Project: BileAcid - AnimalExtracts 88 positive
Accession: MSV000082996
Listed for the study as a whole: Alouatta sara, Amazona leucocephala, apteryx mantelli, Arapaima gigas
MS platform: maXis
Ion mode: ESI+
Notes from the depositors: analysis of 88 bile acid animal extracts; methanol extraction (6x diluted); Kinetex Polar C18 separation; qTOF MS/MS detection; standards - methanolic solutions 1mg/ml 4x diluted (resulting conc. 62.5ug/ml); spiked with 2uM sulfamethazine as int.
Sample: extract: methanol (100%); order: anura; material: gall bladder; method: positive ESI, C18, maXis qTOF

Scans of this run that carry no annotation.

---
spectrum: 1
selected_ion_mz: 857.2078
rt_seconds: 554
mz_values: [855.2084, 857.2079, 355.0710, 357.0692, 356.0696, 299.0637, 358.0713, 361.0273, 359.0274, 363.0267, 374.0990, 362.0245, 373.0941, 287.0074]
intensity_values: [100, 94, 20, 18, 15, 12, 11, 10, 9, 8, 8, 8, 7, 7]

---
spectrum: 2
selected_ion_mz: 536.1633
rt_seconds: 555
mz_values: [282.2787, 299.0620, 167.0550, 300.0643, 344.9765, 283.2825, 299.3061, 281.0533, 301.0508, 415.0437, 239.0953, 359.0263, 281.2991, 360.0242]
intensity_values: [100, 85, 32, 26, 21, 16, 16, 14, 13, 13, 11, 10, 8, 8]

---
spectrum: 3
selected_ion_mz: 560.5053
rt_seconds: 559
mz_values: [560.5022, 121.1057, 97.1011, 133.1017, 175.0210, 226.1756, 505.2668]
intensity_values: [100, 8, 7, 5, 5, 5, 5]

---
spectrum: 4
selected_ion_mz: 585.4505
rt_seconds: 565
mz_values: [585.4491, 583.4872, 558.0168, 583.4338, 280.2635, 283.2850, 475.9936, 183.0610, 282.2807, 310.3107, 328.3528, 362.2021, 299.2645, 281.2956]
intensity_values: [100, 24, 17, 9, 8, 5, 4, 4, 4, 3, 3, 3, 3, 3]

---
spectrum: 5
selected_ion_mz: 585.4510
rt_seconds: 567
mz_values: [585.4465, 558.0099, 264.2700, 475.9992, 282.2778, 583.4905, 529.3732, 265.2699, 193.0925, 283.2850, 455.9870, 129.0916, 564.5417, 559.0205]
intensity_values: [100, 21, 20, 12, 11, 9, 7, 6, 6, 6, 5, 5, 5, 5]

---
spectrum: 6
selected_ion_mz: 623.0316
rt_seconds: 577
mz_values: [540.0063, 623.0320, 558.0167, 477.9883, 393.9711, 455.9865, 475.9935, 415.9719, 413.9756, 331.9538, 541.0093, 351.9625, 289.9442, 457.9828]
intensity_values: [100, 96, 36, 34, 21, 20, 17, 17, 13, 12, 11, 8, 7, 6]

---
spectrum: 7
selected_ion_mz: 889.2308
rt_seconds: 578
mz_values: [359.0290, 355.0708, 239.0955, 299.0621, 429.0897, 225.0411, 167.0543, 360.0284, 356.0710, 373.0782, 361.0230, 415.0381, 285.0093, 240.0940]
intensity_values: [100, 90, 87, 68, 56, 55, 40, 34, 23, 20, 19, 19, 18, 18]

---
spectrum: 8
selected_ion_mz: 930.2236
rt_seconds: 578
mz_values: [357.0666, 355.0690, 356.0693, 930.2175, 299.0621, 300.0616, 359.0282, 223.0643, 373.0945, 361.0278, 358.0702, 285.0111, 301.0585, 431.0902]
intensity_values: [100, 88, 80, 65, 53, 48, 45, 45, 42, 42, 38, 36, 36, 34]

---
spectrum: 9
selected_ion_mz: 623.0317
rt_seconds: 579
mz_values: [623.0319, 540.0059, 477.9898, 558.0165, 455.9879, 475.9944, 393.9699, 413.9774, 415.9723, 541.0106, 331.9537, 351.9604, 289.9431, 457.9827]
intensity_values: [100, 99, 38, 35, 22, 21, 21, 13, 13, 11, 10, 8, 6, 6]

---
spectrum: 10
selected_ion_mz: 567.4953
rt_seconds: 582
mz_values: [567.4941, 282.2791, 310.3116, 327.3370, 309.3292, 299.3052, 283.2812, 311.3106, 385.2949, 281.2880, 565.3441, 269.2388, 521.1983, 565.3777]
intensity_values: [100, 52, 51, 14, 12, 11, 8, 7, 6, 4, 4, 3, 3, 3]

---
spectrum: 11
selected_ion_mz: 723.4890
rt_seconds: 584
mz_values: [551.3273, 495.2653, 607.3908, 685.4338, 663.4526, 552.3309, 608.3940, 496.2682, 664.4554, 686.4382, 439.2021, 609.3975, 553.3335, 497.2716]
intensity_values: [100, 91, 80, 52, 44, 35, 32, 29, 18, 16, 16, 7, 7, 6]

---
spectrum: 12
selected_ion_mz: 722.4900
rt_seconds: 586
mz_values: [551.3275, 495.2654, 607.3903, 663.4526, 552.3313, 608.3934, 496.2692, 685.4344, 664.4562, 439.2030, 553.3345, 609.3957, 497.2696, 665.4595]
intensity_values: [100, 92, 79, 43, 35, 32, 27, 26, 20, 17, 7, 7, 4, 4]

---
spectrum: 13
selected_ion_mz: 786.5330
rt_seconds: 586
mz_values: [124.0867, 551.3270, 607.3920, 495.2649, 663.4543, 125.0841, 608.3989, 184.0724, 552.3311, 496.2692, 664.4598, 439.2013, 553.3344, 609.4028]
intensity_values: [100, 53, 47, 44, 28, 19, 18, 17, 17, 16, 10, 6, 5, 4]

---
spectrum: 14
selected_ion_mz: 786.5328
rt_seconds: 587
mz_values: [124.0880, 184.0730, 551.3271, 607.3908, 125.0834, 495.2654, 663.4542, 552.3294, 496.2661, 664.4554, 608.3953, 439.2024, 609.3973, 185.0751]
intensity_values: [100, 52, 46, 30, 29, 28, 20, 14, 11, 11, 10, 7, 4, 4]

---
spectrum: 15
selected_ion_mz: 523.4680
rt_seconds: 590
mz_values: [523.4686, 133.9741, 135.1152, 377.2829, 479.8214, 212.0877, 224.1125, 350.3449, 477.4532]
intensity_values: [100, 6, 5, 4, 4, 4, 3, 3, 3]

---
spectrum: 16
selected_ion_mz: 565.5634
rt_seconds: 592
mz_values: [282.2787, 310.3088, 264.2706, 309.3253, 327.3333, 311.3132, 283.2843, 299.3027, 281.2940, 265.2749, 252.2682, 563.3864, 565.5670, 110.0724]
intensity_values: [100, 86, 51, 27, 21, 20, 18, 15, 11, 10, 9, 8, 7, 6]

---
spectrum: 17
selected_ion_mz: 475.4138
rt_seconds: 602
mz_values: [107.0495, 149.0611, 163.1106, 108.0539, 205.1231, 147.0803, 150.0619, 307.1095, 161.0163, 472.3555]
intensity_values: [100, 53, 43, 13, 10, 8, 7, 5, 4, 4]

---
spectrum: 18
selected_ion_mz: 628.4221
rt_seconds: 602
mz_values: [572.3779, 574.3737, 573.3699, 529.3221, 588.3987, 585.3780, 530.3254, 571.3677, 626.5350, 531.3231, 605.4074, 590.3977, 277.0785, 249.0821]
intensity_values: [100, 51, 40, 27, 24, 24, 23, 22, 21, 19, 19, 18, 17, 17]

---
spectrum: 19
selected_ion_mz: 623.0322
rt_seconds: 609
mz_values: [623.0320, 540.0065, 477.9893, 558.0172, 475.9935, 393.9708, 455.9849, 415.9724, 413.9772, 541.0084, 331.9538, 351.9604, 457.9817, 289.9426]
intensity_values: [100, 96, 37, 34, 24, 21, 19, 17, 15, 13, 11, 8, 8, 7]

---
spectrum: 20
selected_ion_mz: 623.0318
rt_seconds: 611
mz_values: [540.0052, 623.0312, 477.9898, 558.0157, 393.9704, 475.9935, 455.9866, 413.9765, 331.9539, 415.9720, 541.0090, 351.9628, 289.9429, 291.9399]
intensity_values: [100, 88, 36, 34, 25, 20, 17, 14, 13, 11, 11, 9, 6, 5]

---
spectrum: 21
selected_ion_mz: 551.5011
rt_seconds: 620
mz_values: [551.5012, 508.0070, 164.9217, 152.9754, 381.9897, 286.0001, 135.9450]
intensity_values: [100, 6, 5, 4, 4, 4, 4]

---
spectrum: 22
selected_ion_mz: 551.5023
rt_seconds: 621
mz_values: [551.5024, 298.3528, 117.9611, 219.0694, 382.1136, 147.1159, 270.2046, 511.4753, 179.1463, 236.9612]
intensity_values: [100, 7, 6, 6, 6, 5, 5, 5, 5, 5]

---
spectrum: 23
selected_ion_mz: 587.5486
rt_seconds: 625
mz_values: [587.5515, 284.2702, 558.0134, 585.5395, 450.9930, 503.9349, 355.1581, 499.4642, 331.9488]
intensity_values: [100, 7, 6, 6, 6, 5, 5, 5, 4]

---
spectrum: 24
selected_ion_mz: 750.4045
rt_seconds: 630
mz_values: [709.3810, 711.3791, 710.3851, 712.3852, 693.3495, 713.3814, 750.4042]
intensity_values: [100, 56, 46, 14, 4, 3, 2]

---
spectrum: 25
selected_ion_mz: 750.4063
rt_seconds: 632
mz_values: [709.3804, 711.3803, 710.3832, 712.3826, 750.4057, 693.3502, 695.3467]
intensity_values: [100, 49, 42, 15, 3, 2, 2]

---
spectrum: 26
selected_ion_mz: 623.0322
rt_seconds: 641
mz_values: [540.0065, 623.0325, 477.9879, 558.0170, 475.9918, 455.9892, 393.9716, 415.9695, 541.0098, 413.9764, 331.9515, 289.9447, 457.9793, 351.9597]
intensity_values: [100, 95, 36, 36, 26, 22, 18, 15, 15, 11, 10, 7, 7, 7]

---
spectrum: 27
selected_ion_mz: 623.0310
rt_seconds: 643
mz_values: [540.0074, 623.0324, 477.9896, 558.0154, 415.9702, 475.9922, 455.9856, 393.9745, 413.9785, 351.9605, 331.9532, 541.0117, 353.9570, 478.9904]
intensity_values: [100, 96, 42, 30, 24, 22, 20, 19, 13, 11, 10, 10, 9, 8]

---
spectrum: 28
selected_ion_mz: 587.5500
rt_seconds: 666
mz_values: [587.5496, 140.0695, 301.2163, 457.3199, 281.0108, 250.1760, 221.1355]
intensity_values: [100, 6, 4, 4, 4, 4, 4]

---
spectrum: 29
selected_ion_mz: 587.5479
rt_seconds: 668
mz_values: [587.5472, 519.2650, 189.0340, 286.9867, 455.2105, 334.1632]
intensity_values: [100, 7, 5, 4, 4, 4]

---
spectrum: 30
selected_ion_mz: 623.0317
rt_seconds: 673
mz_values: [540.0060, 623.0346, 477.9885, 393.9701, 455.9980, 475.9908, 558.0211, 331.9533, 415.9696, 541.0091, 351.9621, 373.9706, 413.9801, 353.9517]
intensity_values: [100, 83, 30, 26, 26, 24, 24, 15, 13, 13, 11, 9, 9, 9]

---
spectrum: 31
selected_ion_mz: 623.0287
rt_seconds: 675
mz_values: [540.0044, 623.0287, 477.9933, 475.9926, 558.0164, 393.9698, 413.9785, 455.9872, 415.9724, 541.0143, 621.4152, 331.9561, 351.9577, 353.9563]
intensity_values: [100, 76, 40, 31, 30, 21, 20, 20, 14, 11, 11, 10, 10, 10]

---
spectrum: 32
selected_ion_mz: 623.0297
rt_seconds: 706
mz_values: [623.0312, 540.0051, 477.9916, 558.0216, 393.9717, 331.9546, 475.9964, 455.9839, 621.4120, 457.9769, 415.9710, 478.9906, 541.0153, 329.9535]
intensity_values: [100, 92, 39, 25, 22, 19, 18, 18, 15, 14, 13, 12, 11, 10]

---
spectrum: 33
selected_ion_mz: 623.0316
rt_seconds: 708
mz_values: [540.0064, 623.0339, 477.9890, 558.0204, 455.9839, 475.9944, 413.9761, 393.9695, 289.9527, 353.9619, 541.0126, 415.9697, 287.9487, 270.0009]
intensity_values: [100, 77, 41, 25, 24, 20, 18, 14, 13, 12, 11, 10, 9, 9]

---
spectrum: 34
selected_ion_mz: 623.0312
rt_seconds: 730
mz_values: [540.0058, 623.0320, 477.9903, 558.0153, 455.9885, 475.9934, 393.9692, 413.9780, 351.9622, 541.0125, 415.9674, 331.9546, 216.9212, 333.9481]
intensity_values: [100, 82, 39, 36, 28, 23, 18, 16, 12, 11, 11, 8, 7, 7]

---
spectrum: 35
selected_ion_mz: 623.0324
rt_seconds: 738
mz_values: [540.0059, 623.0309, 558.0175, 477.9883, 393.9694, 475.9952, 455.9859, 415.9707, 413.9755, 541.0105, 351.9619, 331.9547, 269.9408, 457.9853]
intensity_values: [100, 80, 33, 29, 21, 16, 15, 11, 11, 10, 9, 9, 6, 6]

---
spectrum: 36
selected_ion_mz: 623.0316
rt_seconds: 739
mz_values: [623.0308, 540.0059, 477.9888, 558.0155, 455.9861, 475.9936, 393.9707, 415.9734, 413.9747, 541.0087, 351.9577, 331.9514, 289.9444, 291.9374]
intensity_values: [100, 99, 32, 27, 20, 18, 17, 15, 12, 11, 8, 7, 6, 6]

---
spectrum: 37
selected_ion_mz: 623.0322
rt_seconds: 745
mz_values: [540.0055, 623.0309, 477.9889, 558.0164, 475.9939, 393.9705, 455.9879, 415.9715, 541.0082, 413.9771, 331.9542, 351.9608, 289.9436, 353.9563]
intensity_values: [100, 98, 39, 30, 21, 19, 17, 16, 13, 12, 12, 8, 7, 6]

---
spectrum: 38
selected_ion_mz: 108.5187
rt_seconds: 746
mz_values: [99.9484]
intensity_values: [100]

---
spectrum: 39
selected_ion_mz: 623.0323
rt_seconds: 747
mz_values: [623.0319, 540.0059, 477.9889, 558.0159, 475.9940, 393.9707, 455.9879, 413.9774, 415.9725, 331.9530, 541.0073, 351.9578, 289.9447, 457.9829]
intensity_values: [100, 99, 38, 32, 23, 22, 18, 14, 14, 12, 11, 8, 8, 7]

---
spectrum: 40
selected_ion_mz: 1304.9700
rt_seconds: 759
mz_values: [701.9614, 703.9618, 1304.9691, 683.9404, 702.9655, 622.0220, 711.9562, 705.9835, 704.9847, 282.8841, 266.9135, 713.9616, 726.9738, 740.9492]
intensity_values: [100, 59, 26, 15, 15, 12, 9, 8, 7, 6, 5, 5, 5, 5]

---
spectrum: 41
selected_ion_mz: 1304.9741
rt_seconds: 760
mz_values: [701.9622, 703.9548, 1304.9777, 683.9507, 702.9660, 685.9417, 622.0287, 704.9664, 711.9518, 705.9661, 739.9731, 266.9107, 468.5374, 724.9757]
intensity_values: [100, 58, 35, 23, 23, 16, 14, 13, 7, 6, 5, 5, 5, 4]

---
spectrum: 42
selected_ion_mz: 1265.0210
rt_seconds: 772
mz_values: [644.0100, 622.0336, 645.0214, 623.0334, 706.0162, 722.9564, 724.9967, 794.0156, 729.9429, 699.7395, 1239.0964]
intensity_values: [100, 16, 10, 5, 3, 3, 3, 3, 2, 2, 2]

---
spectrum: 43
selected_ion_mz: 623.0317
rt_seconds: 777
mz_values: [623.0314, 540.0055, 477.9887, 558.0165, 475.9933, 393.9697, 455.9872, 415.9711, 413.9764, 541.0091, 331.9534, 351.9591, 289.9432, 457.9839]
intensity_values: [100, 100, 38, 34, 23, 23, 20, 14, 14, 13, 10, 8, 6, 6]

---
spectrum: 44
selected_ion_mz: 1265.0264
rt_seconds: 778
mz_values: [644.0124, 622.0292, 645.0120, 646.0185, 706.9485, 305.2493]
intensity_values: [100, 26, 26, 5, 4, 3]

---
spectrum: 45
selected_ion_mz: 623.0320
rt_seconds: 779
mz_values: [623.0325, 540.0068, 477.9893, 558.0173, 475.9941, 393.9711, 455.9869, 413.9764, 415.9729, 541.0096, 331.9535, 351.9604, 289.9445, 457.9827]
intensity_values: [100, 97, 37, 32, 23, 20, 18, 13, 12, 12, 10, 8, 7, 5]

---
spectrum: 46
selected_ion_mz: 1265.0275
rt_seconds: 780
mz_values: [644.0114, 622.0341, 645.0120, 644.1043, 349.0576, 773.9539]
intensity_values: [100, 20, 10, 4, 3, 3]

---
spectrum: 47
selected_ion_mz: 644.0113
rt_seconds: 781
mz_values: [644.0116, 602.0259, 622.0161, 311.9445, 602.9974, 502.9923, 353.8284, 583.0216, 540.0063, 371.9878, 250.9339, 326.8767]
intensity_values: [100, 53, 8, 8, 8, 7, 6, 6, 6, 6, 5, 5]

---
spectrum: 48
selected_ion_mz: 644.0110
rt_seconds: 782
mz_values: [644.0097, 602.0273, 451.2665, 390.2770, 603.0364, 619.9548]
intensity_values: [100, 33, 7, 6, 5, 5]

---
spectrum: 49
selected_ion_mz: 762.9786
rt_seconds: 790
mz_values: [695.9786, 602.0229, 721.9480, 739.9622, 677.9628, 540.0038, 693.9629, 678.9692, 722.9489, 622.0386, 502.0104, 718.9944, 477.9867, 719.9954]
intensity_values: [100, 88, 67, 43, 40, 39, 19, 17, 14, 14, 11, 10, 10, 9]

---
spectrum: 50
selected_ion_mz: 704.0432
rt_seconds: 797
mz_values: [644.0095, 602.0182, 645.0095, 622.0447, 640.9786, 145.0074, 551.2451, 677.9803]
intensity_values: [100, 20, 13, 7, 7, 5, 5, 4]

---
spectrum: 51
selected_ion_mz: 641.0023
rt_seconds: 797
mz_values: [602.0181, 603.0308, 322.9874, 641.0091, 572.3891, 622.0237, 437.9815, 541.9999]
intensity_values: [100, 13, 12, 12, 12, 10, 10, 10]

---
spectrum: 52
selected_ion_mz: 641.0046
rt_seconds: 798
mz_values: [602.0199, 640.9991, 603.0264, 582.0172, 125.9950]
intensity_values: [100, 15, 13, 10, 9]

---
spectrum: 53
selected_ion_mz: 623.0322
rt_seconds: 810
mz_values: [623.0316, 540.0061, 477.9903, 558.0179, 475.9938, 393.9702, 455.9888, 413.9772, 415.9715, 331.9533, 541.0078, 351.9616, 289.9434, 457.9841]
intensity_values: [100, 97, 39, 32, 21, 20, 18, 13, 13, 11, 11, 7, 7, 5]

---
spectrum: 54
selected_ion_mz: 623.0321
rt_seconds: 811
mz_values: [623.0314, 540.0053, 477.9881, 558.0167, 475.9933, 393.9700, 455.9886, 413.9772, 415.9730, 541.0089, 331.9543, 351.9591, 457.9844, 289.9437]
intensity_values: [100, 93, 37, 28, 20, 18, 18, 12, 11, 10, 10, 6, 6, 5]

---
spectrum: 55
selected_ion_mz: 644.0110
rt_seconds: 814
mz_values: [644.0110, 602.0266, 540.0034, 582.0181, 517.9977, 637.9678, 640.9955, 393.9760, 497.0005, 603.0527, 274.9425, 217.9863, 393.9429]
intensity_values: [100, 43, 11, 10, 9, 9, 8, 6, 6, 6, 6, 6, 5]

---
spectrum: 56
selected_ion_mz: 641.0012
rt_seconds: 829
mz_values: [602.0194, 603.0329, 518.0114, 541.9884, 540.0053]
intensity_values: [100, 21, 16, 16, 8]

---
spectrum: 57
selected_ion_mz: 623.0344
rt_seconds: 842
mz_values: [623.0342, 540.0082, 477.9906, 558.0185, 475.9955, 393.9722, 455.9891, 413.9789, 415.9736, 541.0109, 331.9550, 351.9614, 289.9454, 457.9855]
intensity_values: [100, 95, 37, 30, 22, 21, 18, 12, 12, 12, 9, 8, 6, 6]
